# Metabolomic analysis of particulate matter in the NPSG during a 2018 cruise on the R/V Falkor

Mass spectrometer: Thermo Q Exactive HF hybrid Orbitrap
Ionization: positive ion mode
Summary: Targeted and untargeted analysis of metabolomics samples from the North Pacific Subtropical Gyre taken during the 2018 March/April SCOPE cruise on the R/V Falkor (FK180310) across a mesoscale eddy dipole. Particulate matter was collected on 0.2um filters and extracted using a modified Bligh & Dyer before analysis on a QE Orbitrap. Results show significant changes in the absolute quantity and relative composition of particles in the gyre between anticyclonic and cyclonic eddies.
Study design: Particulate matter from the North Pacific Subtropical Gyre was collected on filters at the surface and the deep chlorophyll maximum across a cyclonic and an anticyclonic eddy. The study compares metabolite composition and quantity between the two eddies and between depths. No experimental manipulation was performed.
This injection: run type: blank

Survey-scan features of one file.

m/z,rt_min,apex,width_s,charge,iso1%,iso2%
73.065,8.06,5.4e4,32,-,-,-
230.159,8.06,4.8e4,12,-,-,-
97.040,8.06,4.7e4,25,-,-,-
352.980,8.06,4.5e4,12,-,-,-
83.038,8.06,4.0e4,23,-,-,-
337.204,8.06,4.0e4,5,-,-,-
140.107,8.06,3.9e4,18,-,-,-
73.077,8.06,3.7e4,18,-,-,-
332.170,8.07,5.7e4,9,-,-,-
360.201,8.07,5.3e4,15,-,-,-
185.154,8.07,5.3e4,19,-,-,-
112.062,8.07,5.1e4,12,-,-,-
184.105,8.07,3.8e4,5,-,-,-
272.149,8.07,3.5e4,12,-,-,-
167.154,8.07,3.5e4,16,-,-,-
182.024,8.09,4.9e4,22,-,-,-
95.546,8.09,4.7e4,12,-,-,-
183.160,8.09,3.8e4,22,-,-,-
132.066,8.09,3.7e4,6,-,-,-
90.055,8.10,7.4e4,197,-,-,-
151.035,8.10,3.7e4,17,-,-,-
193.090,8.12,5.8e4,12,-,-,-
316.175,8.12,4.2e4,5,-,-,-
244.191,8.12,3.7e4,15,-,-,-
165.063,8.13,5.8e4,11,-,-,-
340.348,8.13,4.4e4,19,-,-,-
175.112,8.13,4.4e4,18,-,-,-
313.143,8.13,4.1e4,15,-,-,-
228.131,8.13,4.0e4,6,-,-,-
214.108,8.13,3.8e4,14,-,-,-
325.201,8.15,4.2e4,48,-,-,-
121.040,8.15,3.7e4,13,-,-,-
188.092,8.15,3.7e4,11,-,-,-
244.118,8.16,5.7e4,142,-,-,-
167.093,8.16,4.7e4,9,-,-,-
95.049,8.18,9.3e4,14,-,-,-
198.149,8.18,4.6e4,18,-,-,-
107.049,8.18,4.5e4,63,-,-,-
174.112,8.19,1.2e5,106,-,-,-
83.050,8.19,5.1e4,47,-,-,-
366.051,8.19,4.5e4,8,-,-,-
243.207,8.19,4.3e4,33,-,-,-
237.148,8.21,6.2e4,82,-,-,-
245.945,8.21,5.5e4,39,-,-,-
239.164,8.21,5.0e4,70,-,-,-
199.180,8.21,4.7e4,15,-,-,-
136.076,8.21,4.2e4,13,-,-,-
240.123,8.21,3.7e4,14,-,-,-
112.062,8.21,3.4e4,7,-,-,-
138.103,8.21,3.3e4,8,-,-,-
148.087,8.21,3.1e4,6,-,-,-
172.181,8.22,4.9e4,41,-,-,-
142.086,8.22,4.7e4,12,-,-,-
153.102,8.22,3.9e4,21,-,-,-
242.880,8.24,1.2e5,23,-,-,-
332.170,8.24,4.4e4,15,-,-,-
214.144,8.24,3.7e4,5,-,-,-
392.287,8.25,5.7e4,39,-,-,-
149.132,8.25,5.0e4,15,-,-,-
127.112,8.25,4.9e4,45,-,-,-
207.138,8.25,4.8e4,14,-,-,-
70.066,8.27,2.6e5,17,-,-,-
76.103,8.27,1.2e5,13,-,-,-
260.890,8.28,4.9e4,21,-,-,-
126.091,8.28,3.9e4,7,-,-,-
196.133,8.28,3.7e4,10,-,-,-
279.159,8.28,3.7e4,11,-,-,-
185.956,8.30,1.2e5,25,-,-,-
246.942,8.30,6.0e4,36,-,-,-
395.759,8.30,4.9e4,13,-,-,-
153.127,8.30,4.5e4,25,-,-,-
283.906,8.31,2.4e5,18,1,14,52
243.958,8.31,1.0e5,32,-,-,-
143.929,8.31,7.7e4,28,-,-,-
397.757,8.31,7.0e4,17,-,-,-
345.889,8.31,4.3e4,17,-,-,-
288.862,8.31,4.1e4,5,-,-,-
189.076,8.31,3.8e4,17,-,-,-
151.035,8.31,3.5e4,6,-,-,-
202.931,8.33,1.0e5,28,-,-,-
241.960,8.33,9.5e4,30,-,-,-
283.973,8.33,9.0e4,40,-,-,-
95.049,8.33,8.1e4,20,-,-,-
300.937,8.33,5.3e4,28,-,-,-
122.547,8.33,4.1e4,5,-,-,-
166.050,8.33,3.9e4,17,-,-,-
262.955,8.33,3.8e4,29,-,-,-
187.954,8.34,1.0e5,25,-,-,-
467.726,8.34,5.9e4,20,-,-,-
349.884,8.34,5.9e4,27,-,-,-
206.962,8.34,5.8e4,17,-,-,-
399.755,8.34,5.4e4,12,-,-,-
196.097,8.34,4.5e4,29,-,-,-
330.926,8.34,4.2e4,16,-,-,-
289.164,8.34,3.8e4,8,-,-,-
394.243,8.34,3.2e4,6,-,-,-
244.944,8.36,2.2e5,40,-,-,-
281.908,8.36,1.0e5,19,-,-,-
145.927,8.36,9.3e4,30,-,-,-
243.947,8.36,6.6e4,33,-,-,-
240.882,8.36,5.7e4,23,-,-,-
91.543,8.36,5.0e4,21,-,-,-
184.105,8.36,4.6e4,17,-,-,-
285.133,8.36,4.5e4,25,-,-,-
331.175,8.36,3.9e4,18,-,-,-
188.951,8.38,1.4e5,24,-,-,-
200.933,8.38,9.8e4,31,-,-,-
244.878,8.39,6.5e4,20,-,-,-
157.028,8.39,4.5e4,9,-,-,-
142.086,8.39,4.1e4,6,-,-,-
167.154,8.39,3.6e4,12,-,-,-
167.093,8.39,3.5e4,6,-,-,-
332.924,8.41,5.6e4,35,-,-,-
149.133,8.41,3.9e4,9,-,-,-
436.254,8.41,3.9e4,8,-,-,-
136.087,8.41,3.8e4,12,-,-,-
151.098,8.41,3.3e4,12,-,-,-
302.935,8.42,7.9e4,36,-,-,-
286.936,8.42,5.2e4,35,-,-,-
172.133,8.42,4.3e4,34,-,-,-
183.160,8.42,3.9e4,21,-,-,-
228.159,8.42,3.3e4,6,-,-,-
229.978,8.44,2.4e5,33,-,-,-
242.946,8.44,2.0e5,41,-,-,-
226.983,8.44,1.8e5,32,-,-,-
285.971,8.44,1.0e5,39,-,-,-
347.886,8.44,8.5e4,30,-,-,-
288.934,8.44,7.0e4,35,-,-,-
313.143,8.44,3.9e4,14,-,-,-
418.243,8.44,3.2e4,11,-,-,-
129.066,8.45,5.4e4,5,-,-,-
191.107,8.45,5.4e4,22,-,-,-
338.217,8.45,3.7e4,9,-,-,-
242.223,8.47,5.9e4,62,-,-,-
83.018,8.48,6.3e4,115,-,-,-
165.064,8.50,6.6e4,73,-,-,-
218.103,8.50,5.0e4,21,-,-,-
149.082,8.50,4.6e4,46,-,-,-
367.094,8.50,4.3e4,12,-,-,-
406.243,8.50,3.6e4,7,-,-,-
216.123,8.50,3.3e4,5,-,-,-
270.011,8.53,6.0e4,93,-,-,-
251.128,8.53,4.8e4,22,-,-,-
173.117,8.53,4.8e4,15,-,-,-
242.139,8.53,4.8e4,28,-,-,-
260.922,8.53,4.8e4,25,-,-,-
122.547,8.53,4.7e4,8,-,-,-
73.065,8.53,4.4e4,31,-,-,-
313.164,8.53,4.4e4,21,-,-,-
394.243,8.53,4.3e4,7,-,-,-
113.096,8.53,4.2e4,23,-,-,-
163.098,8.53,3.4e4,15,-,-,-
118.035,8.54,1.3e5,113,-,-,-
143.030,8.54,1.1e5,103,-,-,-
132.066,8.54,4.8e4,16,-,-,-
124.004,8.54,4.7e4,6,-,-,-
272.149,8.54,4.3e4,18,-,-,-
126.091,8.54,3.7e4,6,-,-,-
95.049,8.56,8.5e4,5,-,-,-
279.159,8.56,4.0e4,22,-,-,-
257.102,8.57,5.5e4,127,-,-,-
114.956,8.57,5.0e4,29,-,-,-
251.164,8.57,4.1e4,9,-,-,-
167.093,8.57,3.9e4,10,-,-,-
185.154,8.57,3.8e4,30,-,-,-
437.997,8.59,5.5e4,27,-,-,-
173.992,8.59,4.7e4,14,-,-,-
125.045,8.60,2.2e5,125,-,-,-
180.044,8.60,1.2e5,98,-,-,-
103.051,8.60,5.9e4,57,-,-,-
147.113,8.60,4.7e4,20,-,-,-
280.176,8.60,4.6e4,24,-,-,-
207.073,8.60,4.3e4,8,-,-,-
275.149,8.60,4.2e4,15,-,-,-
157.028,8.60,3.3e4,5,-,-,-
182.024,8.62,5.5e4,34,-,-,-
128.082,8.62,5.4e4,43,-,-,-
96.045,8.62,5.2e4,137,-,-,-
192.138,8.62,4.8e4,40,-,-,-
112.062,8.62,4.8e4,10,-,-,-
311.185,8.62,4.8e4,15,-,-,-
275.091,8.62,4.3e4,11,-,-,-
146.093,8.62,4.3e4,9,-,-,-
75.100,8.62,4.3e4,24,-,-,-
163.133,8.62,3.6e4,7,-,-,-
271.008,8.63,6.3e4,92,-,-,-
199.006,8.63,4.3e4,15,-,-,-
172.181,8.63,4.1e4,15,-,-,-
95.049,8.65,9.1e4,15,-,-,-
145.986,8.65,6.5e4,25,-,-,-
216.005,8.65,5.3e4,30,-,-,-
392.288,8.65,5.2e4,17,-,-,-
209.154,8.65,5.1e4,41,-,-,-
95.546,8.65,5.1e4,13,-,-,-
352.980,8.65,4.9e4,22,-,-,-
97.040,8.65,4.6e4,6,-,-,-
121.966,8.65,4.5e4,15,-,-,-
88.040,8.65,4.4e4,25,-,-,-
143.107,8.65,4.1e4,15,-,-,-
302.196,8.65,4.0e4,34,-,-,-
176.092,8.65,3.6e4,7,-,-,-
269.010,8.66,2.3e5,95,-,-,-
164.126,8.66,1.7e5,25,-,-,-
168.044,8.66,1.4e5,132,-,-,-
314.997,8.66,1.1e5,37,-,-,-
144.085,8.66,8.6e4,14,-,-,-
153.102,8.66,4.8e4,23,-,-,-
153.077,8.66,4.5e4,26,-,-,-
152.047,8.66,4.4e4,28,-,-,-
96.056,8.66,4.2e4,18,-,-,-
145.086,8.66,3.9e4,12,-,-,-
233.915,8.66,3.8e4,11,-,-,-
167.143,8.66,3.8e4,17,-,-,-
228.232,8.66,3.7e4,11,-,-,-
165.071,8.68,2.9e5,125,-,-,-
227.018,8.68,1.5e5,38,-,-,-
160.012,8.68,8.9e4,73,-,-,-
157.979,8.68,4.2e4,15,-,-,-
140.107,8.68,3.8e4,12,-,-,-
314.002,8.69,1.1e5,35,-,-,-
167.068,8.69,8.0e4,26,-,-,-
415.113,8.69,7.3e4,17,-,-,-
396.037,8.69,3.9e4,9,-,-,-
126.078,8.71,4.6e4,33,-,-,-
394.243,8.71,3.8e4,12,-,-,-
241.019,8.72,1.7e5,90,-,-,-
146.081,8.72,1.4e5,62,-,-,-
142.002,8.72,1.1e5,36,-,-,-
201.039,8.72,9.6e4,100,-,-,-
200.042,8.72,8.2e4,98,-,-,-
125.020,8.72,8.0e4,106,-,-,-
396.970,8.72,6.5e4,29,-,-,-
367.094,8.72,6.0e4,15,-,-,-
134.093,8.72,5.9e4,23,-,-,-
269.035,8.72,5.4e4,32,-,-,-
231.983,8.72,5.3e4,25,-,-,-
341.196,8.72,5.2e4,9,-,-,-
207.138,8.72,4.4e4,16,-,-,-
96.089,8.72,3.9e4,10,-,-,-
175.112,8.72,3.6e4,6,-,-,-
102.022,8.74,2.4e5,111,-,-,-
226.021,8.74,1.2e5,81,-,-,-
237.987,8.74,6.3e4,22,-,-,-
112.040,8.74,6.0e4,67,-,-,-
318.112,8.74,5.9e4,109,-,-,-
185.026,8.74,5.1e4,22,-,-,-
354.051,8.74,4.6e4,25,-,-,-
189.076,8.74,4.1e4,13,-,-,-
243.207,8.74,4.1e4,15,-,-,-
325.201,8.74,3.5e4,5,-,-,-
116.002,8.75,9.8e4,102,-,-,-
140.021,8.75,6.7e4,117,-,-,-
188.092,8.75,4.3e4,29,-,-,-
101.985,8.75,3.9e4,14,-,-,-
228.159,8.78,3.9e4,10,-,-,-
149.112,8.80,1.3e5,20,-,-,-
165.051,8.80,1.2e5,71,-,-,-
140.082,8.80,6.9e4,30,-,-,-
136.076,8.80,6.3e4,49,-,-,-
151.061,8.80,5.2e4,14,-,-,-
224.037,8.80,4.4e4,23,-,-,-
122.547,8.80,4.2e4,20,-,-,-
151.035,8.80,4.1e4,21,-,-,-
414.981,8.80,3.6e4,5,-,-,-
303.936,8.81,5.9e4,12,-,-,-
143.107,8.81,3.8e4,6,-,-,-
327.180,8.81,3.3e4,9,-,-,-
166.139,8.83,7.7e4,23,-,-,-
182.081,8.83,5.9e4,28,-,-,-
287.149,8.83,5.3e4,12,-,-,-
127.050,8.83,4.9e4,55,-,-,-
232.191,8.83,4.3e4,10,-,-,-
228.131,8.83,4.0e4,13,-,-,-
198.113,8.83,3.7e4,13,-,-,-
101.026,8.86,2.0e5,111,-,-,-
256.987,8.86,8.0e4,14,-,-,-
177.055,8.86,5.3e4,191,-,-,-
313.143,8.86,3.9e4,25,-,-,-
221.117,8.86,3.7e4,8,-,-,-
251.985,8.87,1.1e5,43,-,-,-
214.975,8.87,1.0e5,29,-,-,-
202.992,8.87,4.9e4,25,-,-,-
202.108,8.87,4.6e4,26,-,-,-
259.118,8.87,4.3e4,7,-,-,-
340.348,8.87,4.2e4,18,-,-,-
64.016,8.87,4.2e4,7,-,-,-
142.086,8.87,4.0e4,10,-,-,-
253.180,8.87,3.9e4,7,-,-,-
129.102,8.89,2.3e5,195,-,-,-
139.972,8.89,4.5e4,9,-,-,-
153.127,8.89,3.9e4,23,-,-,-
107.050,8.89,3.6e4,6,-,-,-
240.023,8.91,2.1e5,45,1,17,49
199.997,8.91,1.1e5,30,-,-,-
217.007,8.91,8.4e4,38,-,-,-
95.049,8.91,7.2e4,12,-,-,-
140.107,8.91,3.6e4,6,-,-,-
242.987,8.92,7.8e4,26,-,-,-
198.930,8.92,7.4e4,34,-,-,-
258.985,8.92,5.6e4,12,-,-,-
175.981,8.92,5.5e4,29,-,-,-
274.274,8.92,5.3e4,73,-,-,-
128.082,8.92,4.0e4,7,-,-,-
341.196,8.92,3.6e4,15,-,-,-
132.066,8.94,4.4e4,18,-,-,-
240.142,8.94,4.3e4,5,-,-,-
332.207,8.95,4.7e4,23,-,-,-
163.098,8.95,3.6e4,12,-,-,-
179.074,8.97,1.5e5,18,-,-,-
219.005,8.97,4.4e4,30,-,-,-
159.968,8.97,4.3e4,27,-,-,-
138.103,8.97,4.0e4,15,-,-,-
232.941,8.97,3.9e4,28,-,-,-
143.011,8.97,3.9e4,41,-,-,-
200.994,8.98,3.0e5,29,1,16,-
239.957,8.98,1.2e5,35,-,-,-
274.953,8.98,4.6e4,11,-,-,-
242.139,8.98,4.3e4,14,-,-,-
153.077,8.98,3.2e4,5,-,-,-
157.970,9.00,8.6e4,27,-,-,-
335.876,9.00,7.6e4,26,-,-,-
196.933,9.00,6.3e4,32,-,-,-
244.984,9.00,5.7e4,29,-,-,-
216.972,9.00,4.4e4,16,-,-,-
175.112,9.00,3.3e4,8,-,-,-
241.954,9.01,4.9e4,20,-,-,-
90.526,9.01,3.5e4,6,-,-,-
286.976,9.03,5.8e4,23,-,-,-
331.882,9.03,4.0e4,22,-,-,-
163.116,9.03,3.6e4,7,-,-,-
95.049,9.04,7.8e4,12,-,-,-
216.941,9.04,3.9e4,14,-,-,-
162.015,9.04,3.3e4,10,-,-,-
259.987,9.07,1.2e5,38,-,-,-
237.959,9.07,8.7e4,33,-,-,-
150.091,9.07,4.9e4,287,-,-,-
199.133,9.07,3.4e4,5,-,-,-
161.033,9.09,4.5e4,50,-,-,-
122.547,9.09,4.4e4,12,-,-,-
216.963,9.10,1.2e5,38,-,-,-
218.960,9.10,1.1e5,35,-,-,-
333.879,9.10,8.3e4,30,-,-,-
236.971,9.10,5.2e4,46,-,-,-
147.117,9.10,3.5e4,10,-,-,-
167.093,9.10,3.3e4,7,-,-,-
261.984,9.12,4.2e4,30,-,-,-
146.118,9.13,2.7e5,20,-,-,-
234.974,9.13,5.9e4,43,-,-,-
100.040,9.13,4.3e4,17,-,-,-
151.148,9.15,4.7e4,6,-,-,-
257.989,9.19,1.4e5,47,-,-,-
759.014,9.21,7.4e4,39,-,-,-
247.167,9.21,4.7e4,36,-,-,-
244.118,9.21,3.5e4,6,-,-,-
364.233,9.21,3.3e4,8,-,-,-
98.069,9.21,3.2e4,15,-,-,-
167.154,9.23,3.7e4,37,-,-,-
292.888,9.24,4.5e4,40,-,-,-
757.016,9.26,9.0e4,32,-,-,-
200.962,9.27,8.1e4,55,-,-,-
236.149,9.29,2.6e5,13,-,-,-
761.010,9.32,5.4e4,26,-,-,-
228.232,9.32,3.6e4,8,-,-,-
296.882,9.35,5.0e4,54,-,-,-
95.048,9.36,6.2e4,92,-,-,-
755.019,9.38,7.7e4,37,-,-,-
173.081,9.38,3.9e4,14,-,-,-
139.087,9.38,3.6e4,17,-,-,-
143.011,9.38,3.6e4,7,-,-,-
115.123,9.39,8.8e4,24,-,-,-
193.155,9.39,5.9e4,14,-,-,-
200.002,9.39,3.6e4,9,-,-,-
159.936,9.41,4.9e4,47,-,-,-
135.117,9.41,4.2e4,8,-,-,-
313.883,9.42,3.2e4,7,-,-,-
154.123,9.42,3.1e4,9,-,-,-
198.965,9.46,1.0e5,64,-,-,-
116.118,9.47,2.3e5,16,-,-,-
210.112,9.47,4.0e4,6,-,-,-
96.081,9.50,4.0e4,28,-,-,-
73.077,9.50,3.8e4,20,-,-,-
241.929,9.50,3.2e4,10,-,-,-
219.174,9.52,3.7e4,10,-,-,-
237.148,9.52,3.2e4,16,-,-,-
167.154,9.55,3.2e4,8,-,-,-
112.087,9.56,4.4e4,9,-,-,-
133.101,9.56,3.5e4,16,-,-,-
279.903,9.58,3.6e4,13,-,-,-
376.233,9.58,3.4e4,8,-,-,-
269.924,9.58,3.2e4,10,-,-,-
90.092,9.61,1.4e5,22,-,-,-
255.123,9.61,4.6e4,7,-,-,-
152.082,9.61,3.8e4,20,-,-,-
138.103,9.61,3.7e4,5,-,-,-
90.055,9.61,3.6e4,8,-,-,-
183.160,9.62,6.3e4,44,-,-,-
254.937,9.62,4.0e4,12,-,-,-
157.939,9.68,5.9e4,55,-,-,-
213.981,9.68,3.9e4,17,-,-,-
186.160,9.70,2.9e5,9,-,-,-
